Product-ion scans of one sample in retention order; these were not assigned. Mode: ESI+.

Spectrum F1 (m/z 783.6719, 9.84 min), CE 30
n	m/z (Th)	rel_int
1	83.0608	999
2	101.9367	79
3	177.1346	85
4	184.0730	391
5	185.0762	113
6	285.0462	83
7	292.7245	101
8	327.8101	110
9	384.3262	178
10	448.8790	124
11	572.7339	94
12	700.1195	124

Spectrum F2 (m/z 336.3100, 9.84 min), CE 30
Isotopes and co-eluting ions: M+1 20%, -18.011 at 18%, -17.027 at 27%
n	m/z (Th)	rel_int
1	57.9126	202
2	89.0599	999
3	115.0315	200
4	151.0963	655
5	212.8014	767
6	212.8141	568

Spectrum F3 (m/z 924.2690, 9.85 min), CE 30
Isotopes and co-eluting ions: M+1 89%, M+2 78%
n	m/z (Th)	rel_int
1	73.0473	791
2	91.0577	195
3	114.0735	17
4	147.0653	24
5	149.0446	241
6	167.0551	74
7	207.0321	16
8	221.0841	53
9	223.0632	202
10	225.0425	120
11	227.0218	14
12	239.0946	46
13	266.9985	116
14	268.9779	63
15	281.0504	192
16	285.0089	516
17	299.0611	380
18	324.9862	22
19	326.9654	14
20	339.0385	18
21	341.0170	311
22	342.9960	18
23	344.9751	27
24	355.0690	999
25	359.0275	598
26	371.1003	23
27	415.0357	28
28	429.0877	46

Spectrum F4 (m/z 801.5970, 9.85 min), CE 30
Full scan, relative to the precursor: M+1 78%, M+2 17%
n	m/z (Th)	rel_int
1	58.0658	19
2	59.0735	64
3	86.0968	67
4	124.9995	16
5	131.8234	12
6	176.0121	13
7	184.0729	999
8	190.8920	12
9	210.8272	12
10	221.0245	12
11	222.0887	71
12	282.1094	22
13	319.9461	13
14	354.1297	15
15	380.4308	14
16	410.9332	14
17	493.1475	14
18	541.8994	15
19	593.9153	14
20	692.5255	16
21	746.6528	15

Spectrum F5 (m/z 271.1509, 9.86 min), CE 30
n	m/z (Th)	rel_int
1	58.9141	48
2	85.9984	52
3	94.0264	46
4	130.9630	45
5	167.1045	63
6	210.8863	423
7	210.9060	57
8	211.0935	109
9	229.1046	218
10	271.1512	999

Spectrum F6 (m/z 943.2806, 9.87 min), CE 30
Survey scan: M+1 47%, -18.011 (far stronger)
n	m/z (Th)	rel_int
1	91.0578	856
2	105.0850	715
3	152.1851	782
4	159.7989	720
5	218.1201	625
6	365.3747	693
7	391.3864	678
8	585.8464	721
9	699.9253	999
10	936.9987	736

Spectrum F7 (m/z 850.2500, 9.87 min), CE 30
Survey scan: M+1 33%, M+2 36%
n	m/z (Th)	rel_int
1	73.0473	593
2	91.0575	376
3	119.9237	247
4	167.0558	363
5	167.8432	276
6	237.0578	287
7	285.0092	606
8	299.0602	747
9	299.7192	266
10	324.1782	292
11	327.7516	324
12	350.3255	408
13	355.0690	999
14	359.0272	430
15	658.2894	350
16	699.9402	426
17	706.9788	339

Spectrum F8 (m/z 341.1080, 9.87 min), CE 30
n	m/z (Th)	rel_int
1	67.0322	43
2	91.0577	43
3	281.0509	123
4	299.0611	999
5	320.2870	45

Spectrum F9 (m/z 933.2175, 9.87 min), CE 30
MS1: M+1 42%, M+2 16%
n	m/z (Th)	rel_int
1	323.8331	729
2	387.9070	709
3	699.4391	999
4	723.9326	752
5	762.7255	649

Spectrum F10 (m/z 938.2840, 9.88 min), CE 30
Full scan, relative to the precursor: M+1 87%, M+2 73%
n	m/z (Th)	rel_int
1	69.9535	59
2	73.0472	553
3	85.9558	56
4	87.9335	65
5	91.0577	540
6	115.0704	54
7	149.0444	187
8	160.9064	54
9	167.0551	150
10	192.9910	61
11	223.0633	210
12	225.0422	196
13	239.0945	157
14	281.0508	117
15	285.0088	811
16	299.0608	529
17	341.0162	93
18	355.0688	999
19	359.0278	872
20	436.7394	57
21	547.3127	59
22	662.6349	73

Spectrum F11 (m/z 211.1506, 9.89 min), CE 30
n	m/z (Th)	rel_int
1	86.9932	314
2	105.0031	272
3	105.0339	246
4	107.9961	280
5	110.0089	407
6	116.0667	228
7	127.1008	216
8	128.0191	999
9	147.0500	565
10	149.0595	915
11	151.0746	266
12	165.9494	222
13	169.0804	200
14	185.9140	192
15	188.9107	207

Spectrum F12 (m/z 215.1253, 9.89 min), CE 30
n	m/z (Th)	rel_int
1	67.9408	78
2	70.9231	80
3	99.0419	112
4	113.0082	81
5	202.2415	81
6	215.1251	999

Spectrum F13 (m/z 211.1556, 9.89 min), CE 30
n	m/z (Th)	rel_int
1	86.9931	277
2	105.0339	367
3	110.0086	266
4	114.8397	192
5	128.0191	999
6	147.0496	368
7	148.9337	218
8	149.0596	699
9	172.7963	195

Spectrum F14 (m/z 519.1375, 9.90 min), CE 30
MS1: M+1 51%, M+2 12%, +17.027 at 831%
n	m/z (Th)	rel_int
1	62.0007	64
2	73.0473	306
3	91.0577	183
4	149.0447	216
5	167.0551	540
6	225.0433	91
7	281.0500	127
8	299.0606	999
9	319.8161	72
10	344.9758	251
11	359.0278	89
12	440.3676	64
13	510.5267	65

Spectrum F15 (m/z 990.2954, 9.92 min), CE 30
n	m/z (Th)	rel_int
1	75.9433	10
2	83.0607	999
3	84.0641	61
4	213.0106	55
5	452.0347	10
6	725.3393	12

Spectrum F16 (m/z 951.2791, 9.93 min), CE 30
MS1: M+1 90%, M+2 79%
n	m/z (Th)	rel_int
1	66.9205	738
2	94.8970	710
3	97.9708	825
4	98.8831	789
5	161.9468	782
6	312.0370	805
7	477.2385	999

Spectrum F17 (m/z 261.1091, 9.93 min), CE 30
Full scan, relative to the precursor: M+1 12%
n	m/z (Th)	rel_int
1	92.0665	32
2	99.0715	35
3	143.0331	34
4	153.9805	38
5	161.9720	38
6	173.0802	46
7	176.0773	40
8	211.9748	70
9	211.9839	203
10	211.9981	98
11	221.1280	36
12	261.1092	999

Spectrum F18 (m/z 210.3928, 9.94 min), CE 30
n	m/z (Th)	rel_int
1	94.9412	144
2	107.8522	157
3	168.0762	999
4	193.1336	231

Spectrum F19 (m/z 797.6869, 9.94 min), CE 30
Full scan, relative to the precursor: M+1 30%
n	m/z (Th)	rel_int
1	97.0763	999
2	161.9515	37
3	211.0379	72
4	211.0481	420
5	211.0623	128
6	480.1959	49

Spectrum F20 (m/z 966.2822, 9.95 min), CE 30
n	m/z (Th)	rel_int
1	73.0473	705
2	91.0577	730
3	114.0736	94
4	149.0446	236
5	167.0550	366
6	199.1475	97
7	223.0630	244
8	225.0427	125
9	239.0945	91
10	269.0989	90
11	285.0086	698
12	299.0617	272
13	341.0177	95
14	344.9750	400
15	355.0692	489
16	359.0273	999
17	400.9832	163
18	415.0352	132
19	418.9946	216
20	430.1929	89
21	433.6964	82
22	515.5263	96
23	542.4294	102
24	700.3070	146
25	750.3024	81
26	825.5200	83
27	877.7090	91
28	915.6166	104

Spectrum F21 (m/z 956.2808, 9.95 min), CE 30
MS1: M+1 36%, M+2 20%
n	m/z (Th)	rel_int
1	75.0284	79
2	188.0963	84
3	210.2003	381
4	210.2128	999
5	210.2220	126
6	392.9195	88
7	451.4254	79
8	535.1699	95
9	791.6944	85

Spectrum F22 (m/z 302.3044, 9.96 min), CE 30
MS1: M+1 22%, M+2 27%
n	m/z (Th)	rel_int
1	86.8816	48
2	100.9037	48
3	140.0342	50
4	155.9671	54
5	249.0957	48
6	261.1090	105
7	266.7700	50
8	302.3045	999

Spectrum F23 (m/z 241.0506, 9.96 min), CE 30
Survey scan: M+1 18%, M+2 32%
n	m/z (Th)	rel_int
1	113.8965	120
2	122.1579	124
3	162.9924	177
4	177.0081	999
5	241.0501	894

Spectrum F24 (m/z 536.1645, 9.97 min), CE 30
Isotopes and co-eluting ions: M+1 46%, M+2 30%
n	m/z (Th)	rel_int
1	56.0439	21
2	73.0472	109
3	91.0577	147
4	119.0243	19
5	129.9145	20
6	149.0445	205
7	167.0550	385
8	221.0838	45
9	223.0632	50
10	225.0425	22
11	239.0938	105
12	281.0504	204
13	299.0609	999
14	330.9236	26
15	341.0168	29
16	344.9753	195
17	359.0277	113
18	415.0357	96
19	480.9790	21

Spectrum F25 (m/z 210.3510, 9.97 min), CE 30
n	m/z (Th)	rel_int
1	59.0498	195
2	59.9171	180
3	61.9389	171
4	102.1419	200
5	157.0701	185
6	168.0763	999

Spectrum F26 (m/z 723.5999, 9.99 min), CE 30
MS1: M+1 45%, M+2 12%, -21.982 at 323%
n	m/z (Th)	rel_int
1	86.9923	17
2	89.0004	22
3	119.1388	18
4	131.8982	16
5	173.8440	18
6	210.0427	289
7	211.1231	17
8	303.0345	21
9	373.7570	21
10	414.3038	19
11	503.3354	17
12	649.2354	17
13	723.5990	999

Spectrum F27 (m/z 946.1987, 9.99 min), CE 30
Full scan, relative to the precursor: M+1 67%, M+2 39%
n	m/z (Th)	rel_int
1	73.0854	636
2	111.0934	668
3	137.9588	594
4	160.8884	920
5	279.9770	799
6	699.6404	999
7	880.4552	625
8	938.2303	646

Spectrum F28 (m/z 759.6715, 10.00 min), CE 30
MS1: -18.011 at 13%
n	m/z (Th)	rel_int
1	59.0610	999
2	81.8895	62
3	86.0968	65
4	94.9213	53
5	109.9269	54
6	161.8152	74
7	184.0729	823
8	185.0766	169
9	186.0773	119
10	215.7990	61
11	299.0610	126
12	393.4270	62
13	532.5508	67
14	610.7687	61
15	699.2668	58

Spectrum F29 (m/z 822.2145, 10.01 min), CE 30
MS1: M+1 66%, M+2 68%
n	m/z (Th)	rel_int
1	70.9418	182
2	73.0473	803
3	91.0577	999
4	112.1455	210
5	114.0568	184
6	167.0554	330
7	168.9905	209
8	176.1992	203
9	223.0632	603
10	239.0943	216
11	253.9290	190
12	260.7264	212
13	285.0084	658
14	299.0607	604
15	320.7792	219
16	355.0689	661
17	359.0273	237
18	418.9937	229
19	487.4144	180
20	686.5438	224

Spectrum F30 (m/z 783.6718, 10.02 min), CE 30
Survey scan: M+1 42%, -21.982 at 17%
n	m/z (Th)	rel_int
1	83.0608	999
2	86.0964	45
3	153.1409	48
4	184.0734	114
5	281.9065	52
6	324.9324	55
7	340.3990	51
8	384.3258	210
9	478.0863	53
10	521.0624	53
11	572.8224	50
12	618.1926	52
13	686.5266	64
14	710.5727	58

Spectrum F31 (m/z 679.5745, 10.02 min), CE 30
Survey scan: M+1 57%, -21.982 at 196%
n	m/z (Th)	rel_int
1	100.1124	270
2	265.8456	73
3	291.0523	66
4	311.3805	72
5	373.9388	67
6	381.3831	192
7	397.3785	140
8	679.5740	999

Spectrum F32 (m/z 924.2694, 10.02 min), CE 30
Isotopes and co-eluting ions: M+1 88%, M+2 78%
n	m/z (Th)	rel_int
1	73.0473	671
2	91.0577	341
3	114.0734	38
4	149.0446	177
5	167.0551	158
6	221.0839	35
7	223.0631	188
8	225.0424	133
9	227.0215	17
10	239.0944	69
11	266.9985	37
12	268.9778	76
13	281.0506	111
14	283.0294	14
15	285.0089	650
16	299.0610	487
17	324.9865	24
18	339.0374	14
19	341.0168	157
20	342.9964	21
21	344.9760	36
22	355.0690	999
23	359.0275	738
24	371.1008	20
25	373.0797	27
26	415.0353	26
27	429.0871	55
28	700.9332	11

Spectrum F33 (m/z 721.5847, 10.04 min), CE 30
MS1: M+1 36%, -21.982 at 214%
n	m/z (Th)	rel_int
1	69.9687	151
2	117.0110	182
3	184.0730	962
4	322.8333	173
5	364.3803	208
6	411.8539	219
7	518.8920	183
8	600.7064	251
9	654.7177	204
10	721.5789	999

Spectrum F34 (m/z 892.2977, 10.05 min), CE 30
n	m/z (Th)	rel_int
1	73.0473	999
2	79.9534	174
3	91.0576	752
4	103.8568	188
5	125.0362	193
6	161.8780	188
7	167.0553	227
8	193.0265	183
9	209.1738	186
10	225.0426	278
11	227.7495	176
12	239.0940	306
13	253.7339	242
14	265.1097	196
15	284.2753	178
16	285.0091	519
17	299.0605	425
18	341.0546	265
19	355.0696	679
20	359.0273	512
21	421.0119	182
22	678.5115	233

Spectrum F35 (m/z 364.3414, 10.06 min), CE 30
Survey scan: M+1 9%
n	m/z (Th)	rel_int
1	89.0601	999
2	122.1152	313
3	151.0964	650
4	160.8932	336
5	161.9608	346
6	221.1382	306
7	254.9033	308
8	340.9060	319

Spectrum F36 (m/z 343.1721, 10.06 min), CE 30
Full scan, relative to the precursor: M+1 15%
n	m/z (Th)	rel_int
1	58.9184	76
2	84.0934	83
3	96.0548	96
4	105.0335	348
5	130.0847	87
6	163.0748	627
7	211.1419	147
8	211.1523	999
9	233.8133	84
10	241.0675	185
11	283.1148	296
12	301.1255	287
13	343.1714	478

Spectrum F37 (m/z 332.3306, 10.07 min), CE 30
n	m/z (Th)	rel_int
1	57.9688	61
2	62.9868	65
3	137.8437	62
4	149.0595	999
5	205.8233	68
6	207.1292	69
7	212.0330	238
8	212.0508	209
9	220.9454	67
10	289.2835	62
11	332.3300	895

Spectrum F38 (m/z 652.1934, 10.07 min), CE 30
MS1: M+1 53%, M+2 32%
n	m/z (Th)	rel_int
1	60.9984	332
2	73.0473	892
3	73.9837	293
4	89.0600	405
5	91.0577	999
6	149.0447	735
7	161.9555	331
8	167.0551	673
9	179.0505	316
10	220.2532	364
11	220.9179	331
12	334.1395	357
13	359.0260	417
14	370.2484	319
15	443.1983	299
16	454.1877	374
17	603.7610	377
18	635.6313	437

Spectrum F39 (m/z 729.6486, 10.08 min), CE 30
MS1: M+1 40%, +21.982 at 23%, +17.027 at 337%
n	m/z (Th)	rel_int
1	76.9202	385
2	103.9449	445
3	105.0698	511
4	137.9462	493
5	161.8321	481
6	189.0099	434
7	317.0114	415
8	384.3247	999
9	412.3561	599
10	636.0558	454

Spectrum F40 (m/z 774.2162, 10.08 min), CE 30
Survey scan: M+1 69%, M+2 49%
n	m/z (Th)	rel_int
1	58.0425	145
2	73.0472	356
3	74.0969	999
4	77.0022	163
5	86.8821	135
6	91.0578	398
7	92.1253	146
8	125.1367	127
9	184.0730	276
10	223.0635	239
11	225.0423	222
12	254.7903	178
13	285.0083	724
14	299.0606	473
15	355.0679	816
16	359.0279	173
17	411.0170	163
18	447.0444	166
19	589.4461	164
20	699.3979	305

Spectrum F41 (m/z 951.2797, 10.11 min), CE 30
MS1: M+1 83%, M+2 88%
n	m/z (Th)	rel_int
1	72.9519	167
2	92.9604	178
3	117.0710	167
4	126.0175	192
5	147.8517	179
6	161.9544	204
7	213.9311	999
8	495.8773	202
9	515.8510	226
10	648.1078	211
11	710.5875	190

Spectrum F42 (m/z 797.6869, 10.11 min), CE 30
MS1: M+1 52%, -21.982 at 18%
n	m/z (Th)	rel_int
1	65.9085	31
2	66.9782	29
3	97.0762	999
4	126.9825	28
5	187.2325	36
6	213.8518	27
7	378.7372	29
8	380.7242	41
9	518.8981	28
10	563.4847	31
11	574.9318	31
12	586.9408	31
13	605.1605	28
14	634.3465	31
15	634.4197	32

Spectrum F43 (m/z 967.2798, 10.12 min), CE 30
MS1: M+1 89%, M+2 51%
n	m/z (Th)	rel_int
1	73.0474	987
2	91.0577	878
3	113.9286	219
4	125.0476	257
5	137.9681	274
6	139.8866	239
7	167.0554	501
8	285.0104	322
9	299.0597	372
10	344.9756	620
11	359.0277	999
12	360.0289	411
13	418.9948	467
14	504.2446	260
15	614.2859	279
16	699.2703	508

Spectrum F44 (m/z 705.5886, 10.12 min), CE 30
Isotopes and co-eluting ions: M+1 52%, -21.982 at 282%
n	m/z (Th)	rel_int
1	55.0766	188
2	69.9226	188
3	89.0598	222
4	161.9229	250
5	175.0223	162
6	179.9824	179
7	204.0276	181
8	251.1967	196
9	347.6896	178
10	452.5424	189
11	522.2442	227
12	581.0399	203
13	696.6215	180
14	700.2646	351
15	705.5817	999

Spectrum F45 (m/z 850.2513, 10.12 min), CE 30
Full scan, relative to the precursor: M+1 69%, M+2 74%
n	m/z (Th)	rel_int
1	64.0793	392
2	72.0298	314
3	73.0472	446
4	91.0577	999
5	94.0118	330
6	94.8979	320
7	141.9010	330
8	161.8080	404
9	285.0091	750
10	299.0606	692
11	301.0587	376
12	346.8936	342
13	355.0679	763
14	359.0278	915
15	365.7774	375
16	378.7050	335
17	599.3287	380
18	600.6651	480
19	671.2920	361
20	778.6213	356

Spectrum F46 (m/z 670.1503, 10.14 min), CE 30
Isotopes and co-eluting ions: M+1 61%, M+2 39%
n	m/z (Th)	rel_int
1	73.0473	932
2	82.0543	436
3	91.0577	777
4	105.8979	409
5	149.0448	652
6	161.8129	376
7	239.0943	643
8	299.0613	999
9	483.0311	412
10	495.1753	468
11	551.8638	472

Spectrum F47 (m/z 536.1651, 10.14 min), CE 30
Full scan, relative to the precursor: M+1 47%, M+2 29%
n	m/z (Th)	rel_int
1	69.0454	67
2	73.0474	127
3	76.0485	36
4	91.0577	174
5	149.0447	236
6	167.0551	437
7	206.7980	36
8	223.0640	68
9	239.0948	97
10	281.0512	163
11	288.2029	38
12	299.0610	999
13	341.1090	42
14	344.9753	190
15	359.0275	111
16	415.0363	135
17	435.2867	34
18	500.0181	47

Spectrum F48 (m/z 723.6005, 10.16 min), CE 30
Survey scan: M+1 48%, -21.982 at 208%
n	m/z (Th)	rel_int
1	83.8931	11
2	156.9810	12
3	184.0728	13
4	203.1263	11
5	210.0445	209
6	266.2654	12
7	458.7429	12
8	461.0091	12
9	575.0701	13
10	622.4542	13
11	723.5991	999

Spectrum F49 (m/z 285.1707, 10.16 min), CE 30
n	m/z (Th)	rel_int
1	62.9824	103
2	94.0735	123
3	97.0763	809
4	189.1021	583
5	201.0368	215
6	212.7921	410
7	212.8072	103
8	217.2700	102
9	224.2642	113
10	243.0833	999
11	270.8688	94

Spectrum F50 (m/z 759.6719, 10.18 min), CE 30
n	m/z (Th)	rel_int
1	59.0610	999
2	98.0459	29
3	123.1012	36
4	130.9808	31
5	161.9903	34
6	168.9862	30
7	180.1458	34
8	184.0728	267
9	185.0767	85
10	186.0783	65
11	212.1888	64
12	212.2009	222
13	261.1190	32
14	285.0099	37
15	463.2285	34

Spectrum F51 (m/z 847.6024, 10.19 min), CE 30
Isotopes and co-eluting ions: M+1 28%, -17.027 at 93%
n	m/z (Th)	rel_int
1	65.9361	744
2	77.0168	739
3	138.1079	713
4	152.1373	743
5	168.1884	785
6	425.3572	999
7	570.5462	959
8	618.0349	850
9	631.0159	804
10	796.7654	922

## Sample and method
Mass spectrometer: Thermo Q Exactive HF-X Orbitrap
Preparation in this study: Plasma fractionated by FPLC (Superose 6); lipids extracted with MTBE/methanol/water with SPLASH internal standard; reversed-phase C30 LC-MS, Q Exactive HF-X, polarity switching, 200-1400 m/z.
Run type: pooled QC
Method: reversed phase C30, polarity switching
Sample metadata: chromatography: Reversed phase; Thermo Accucore C30 (150 x 2.1 mm, 2.6 µm); material: Blood (plasma); sec fraction: QC Pool
Dataset: Lipidomics characterization from plasma VLDL fractions isolated from human PNPLA3 wild type and human PNPLA3(I148M) knock in mice.
Repository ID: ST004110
